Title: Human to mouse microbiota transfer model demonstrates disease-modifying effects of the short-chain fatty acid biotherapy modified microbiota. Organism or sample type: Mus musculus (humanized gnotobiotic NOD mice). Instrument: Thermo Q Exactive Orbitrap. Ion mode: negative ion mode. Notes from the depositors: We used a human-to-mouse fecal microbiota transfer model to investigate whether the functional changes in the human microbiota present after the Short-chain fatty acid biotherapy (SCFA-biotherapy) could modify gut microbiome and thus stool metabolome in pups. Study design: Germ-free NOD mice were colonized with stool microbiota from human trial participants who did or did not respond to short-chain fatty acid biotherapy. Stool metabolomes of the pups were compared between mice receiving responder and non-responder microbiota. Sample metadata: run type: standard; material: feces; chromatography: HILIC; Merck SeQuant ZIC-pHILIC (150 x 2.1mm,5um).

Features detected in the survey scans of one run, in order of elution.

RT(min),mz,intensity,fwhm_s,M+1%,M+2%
17.30,116.9506,3.2e4,269,-,-
17.31,628.7670,4.8e4,28,-,-
17.33,497.8071,6.7e4,68,-,-
17.33,550.7853,5.5e4,34,-,-
17.33,438.8083,3.2e4,34,-,-
17.35,296.8732,1.2e5,153,-,-
17.35,441.8161,6.3e4,129,-,-
17.35,706.7282,3.9e4,76,-,-
17.35,486.8149,3.5e4,14,-,-
17.36,631.7572,3.2e4,17,-,-
17.36,594.7461,3.2e4,45,-,-
17.36,575.7659,3.1e4,28,-,-
17.38,411.8404,9.7e4,77,-,-
17.38,464.8221,8.1e4,47,-,-
17.38,658.7229,3.5e4,13,-,-
17.39,473.8048,3.8e4,28,-,-
17.39,297.8869,3.8e4,23,-,-
17.39,569.7715,3.7e4,8,-,-
17.39,589.7699,3.2e4,38,-,-
17.41,505.7937,6.6e4,74,-,-
17.41,517.8016,5.2e4,73,-,-
17.41,289.3886,3.9e4,77,-,-
17.41,625.7448,3.4e4,17,-,-
17.41,289.8884,3.2e4,31,-,-
17.43,520.8120,4.1e4,75,-,-
17.43,168.9487,3.9e4,87,-,-
17.43,603.7715,3.8e4,42,-,-
17.43,381.8675,3.8e4,13,-,-
17.43,570.7840,3.2e4,23,-,-
17.44,444.7989,5.9e4,95,-,-
17.44,126.9050,5.0e4,195,-,-
17.44,440.8188,3.7e4,22,-,-
17.46,305.8744,1.1e5,77,-,-
17.46,528.8000,6.8e4,25,-,-
17.47,228.2050,3.9e4,42,-,-
17.47,684.7392,3.5e4,21,-,-
17.47,534.7976,3.4e4,15,-,-
17.49,95.9801,1.9e5,278,-,-
17.49,202.9185,1.3e5,121,-,-
17.49,453.8310,5.6e4,77,-,-
17.49,664.7388,4.2e4,56,-,-
17.51,542.8018,3.9e4,43,-,-
17.51,555.7674,3.5e4,58,-,-
17.51,342.3704,3.3e4,75,-,-
17.52,537.2872,3.2e4,52,-,-
17.52,100.9785,3.2e4,7,-,-
17.52,94.9739,3.1e4,6,-,-
17.54,198.9544,5.3e4,110,-,-
17.55,544.7717,4.3e4,30,-,-
17.55,480.7959,4.2e4,32,-,-
17.57,382.8569,3.5e4,12,-,-
17.59,611.7574,3.5e4,56,-,-
17.60,306.8972,1.5e5,307,-,-
17.60,232.9247,5.9e4,142,-,-
17.60,449.8030,4.0e4,44,-,-
17.60,533.7779,3.8e4,48,-,-
17.60,223.9187,3.3e4,97,-,-
17.62,96.9773,1.3e5,460,-,-
17.63,338.8604,1.4e5,184,-,-
17.63,313.8625,5.1e4,160,-,-
17.63,656.7469,4.0e4,62,-,-
17.63,100.9927,3.4e4,26,-,-
17.65,391.8428,9.6e4,76,-,-
17.65,556.7814,5.0e4,52,-,-
17.65,280.9045,4.3e4,45,-,-
17.65,94.9709,3.2e4,12,-,-
17.67,94.9870,3.2e4,15,-,-
17.68,358.8566,1.1e5,88,-,-
17.68,355.8479,5.0e4,68,-,-
17.70,502.7859,3.5e4,16,-,-
17.71,486.8139,3.6e4,22,-,-
17.71,300.8950,3.2e4,52,-,-
17.75,419.8264,7.1e4,82,-,-
17.79,252.8926,9.3e4,54,-,-
17.81,235.9536,1.2e5,160,-,-
17.81,444.8270,4.1e4,86,-,-
17.81,240.0184,3.9e4,37,-,-
17.81,542.7998,3.8e4,11,-,-
17.82,388.8333,1.3e5,119,-,-
17.82,196.9357,9.3e4,211,-,-
17.82,469.8007,5.0e4,25,-,-
17.82,246.8984,4.1e4,35,-,-
17.84,154.9474,1.3e5,161,-,-
17.84,260.0233,9.1e4,36,-,-
17.84,302.0187,5.3e4,33,-,-
17.84,634.7605,3.9e4,9,-,-
17.84,569.7713,3.4e4,32,-,-
17.84,334.8555,3.2e4,28,-,-
17.86,572.7581,3.8e4,42,-,-
17.87,95.9801,1.9e5,128,-,-
17.87,220.9736,4.9e4,37,-,-
17.87,272.8891,3.6e4,24,-,-
17.87,370.8467,3.2e4,6,-,-
17.89,140.9660,7.4e4,54,-,-
17.89,382.8577,3.5e4,9,-,-
17.89,465.8178,3.4e4,17,-,-
17.89,714.7126,3.3e4,7,-,-
17.90,256.8900,1.5e5,171,-,-
17.90,208.9348,9.1e4,127,-,-
17.92,259.0328,1.5e5,36,-,-
17.92,246.9300,4.9e4,254,-,-
17.92,247.9121,3.6e4,9,-,-
17.92,94.9840,3.5e4,6,-,-
17.94,322.8622,1.1e5,110,-,-
17.94,664.7392,3.3e4,21,-,-
17.95,550.7840,4.8e4,47,-,-
17.97,386.8653,3.6e4,11,-,-
18.00,348.0425,3.8e4,69,-,-
18.00,284.2677,3.7e4,47,-,-
18.00,338.8382,3.3e4,132,-,-
18.03,263.8880,5.7e4,19,-,-
18.03,355.8722,3.6e4,30,-,-
18.05,232.8960,6.6e4,104,-,-
18.05,200.9330,4.3e4,95,-,-
18.05,553.7973,3.9e4,28,-,-
18.05,345.0251,3.9e4,49,-,-
18.05,378.8549,3.3e4,19,-,-
18.06,562.7971,3.2e4,10,-,-
18.08,206.0387,1.2e5,37,-,-
18.11,347.0408,2.0e5,60,-,-
18.11,623.7657,3.3e4,7,-,-
18.13,205.1599,3.7e4,31,-,-
18.14,408.8311,5.4e4,12,-,-
18.14,325.8767,5.2e4,67,-,-
18.16,514.7944,5.2e4,8,-,-
18.16,568.7722,3.3e4,8,-,-
18.16,526.7860,3.3e4,37,-,-
18.17,423.8309,4.4e4,75,-,-
18.17,578.7728,3.8e4,19,-,-
18.19,443.8261,3.3e4,28,-,-
18.21,461.8131,5.0e4,19,-,-
18.21,555.7671,3.8e4,6,-,-
18.21,449.8020,3.3e4,28,-,-
18.22,362.8548,1.1e5,115,-,-
18.24,494.7998,1.1e5,211,-,-
18.24,168.0303,4.5e4,63,-,-
18.25,285.8782,1.1e5,110,-,-
18.25,415.8435,5.3e4,20,-,-
18.25,428.0467,4.3e4,56,-,-
18.25,438.8072,3.6e4,30,-,-
18.25,453.3356,3.2e4,34,-,-
18.29,247.9122,3.7e4,15,-,-
18.29,396.8208,3.4e4,25,-,-
18.29,523.7784,3.2e4,17,-,-
18.29,575.7650,3.2e4,11,-,-
18.30,390.8439,4.4e4,26,-,-
18.30,491.7897,3.5e4,42,-,-
18.30,410.0361,3.3e4,47,-,-
18.32,616.7359,3.8e4,11,-,-
18.32,533.7755,3.6e4,31,-,-
18.33,343.8617,3.4e4,39,-,-
18.33,118.9663,3.3e4,165,-,-
18.33,581.7827,3.3e4,8,-,-
18.33,586.7545,3.2e4,34,-,-
18.33,94.9874,3.2e4,6,-,-
18.35,366.0544,4.5e4,63,-,-
18.35,432.8321,4.4e4,14,-,-
18.35,493.8005,3.7e4,26,-,-
18.35,504.7971,3.3e4,18,-,-
18.37,420.8217,5.2e4,36,-,-
18.37,486.8128,3.6e4,25,-,-
18.37,512.7814,3.5e4,15,-,-
18.37,383.8563,3.2e4,23,-,-
18.38,429.8235,4.1e4,31,-,-
18.38,459.8001,3.6e4,33,-,-
18.38,515.7908,3.4e4,36,-,-
18.40,409.8259,6.9e4,12,-,-
18.40,412.8352,6.2e4,21,-,-
18.40,387.8362,5.3e4,19,-,-
18.40,465.8168,4.9e4,25,-,-
18.40,370.8460,3.8e4,23,-,-
18.41,473.8039,4.5e4,19,-,-
18.41,210.9317,4.2e4,195,-,-
18.41,160.9359,3.3e4,257,-,-
18.41,551.7579,3.3e4,13,-,-
18.41,597.7559,3.2e4,19,-,-
18.43,379.8497,9.1e4,24,-,-
18.43,530.7670,3.8e4,22,-,-
18.45,359.8532,9.1e4,17,-,-
18.45,306.8705,9.1e4,23,-,-
18.45,367.8395,5.9e4,23,-,-
18.45,536.7844,5.5e4,26,-,-
18.45,440.8187,5.4e4,12,-,-
18.45,437.8103,3.6e4,25,-,-
18.45,572.7563,3.4e4,16,-,-
18.46,309.8787,9.3e4,31,-,-
18.46,329.8753,7.0e4,21,-,-
18.46,334.8556,5.1e4,21,-,-
18.46,482.8056,3.9e4,34,-,-
18.46,614.7384,3.2e4,7,-,-
18.48,326.8678,8.7e4,29,-,-
18.48,276.8928,7.0e4,28,-,-
18.48,323.8603,5.1e4,20,-,-
18.48,356.8441,5.1e4,26,-,-
18.48,382.8572,4.5e4,34,-,-
18.48,417.8130,4.1e4,14,-,-
18.48,462.8086,3.7e4,15,-,-
18.49,436.8357,9.6e4,34,-,-
18.49,317.8658,6.1e4,14,-,-
18.49,335.8516,5.0e4,87,-,-
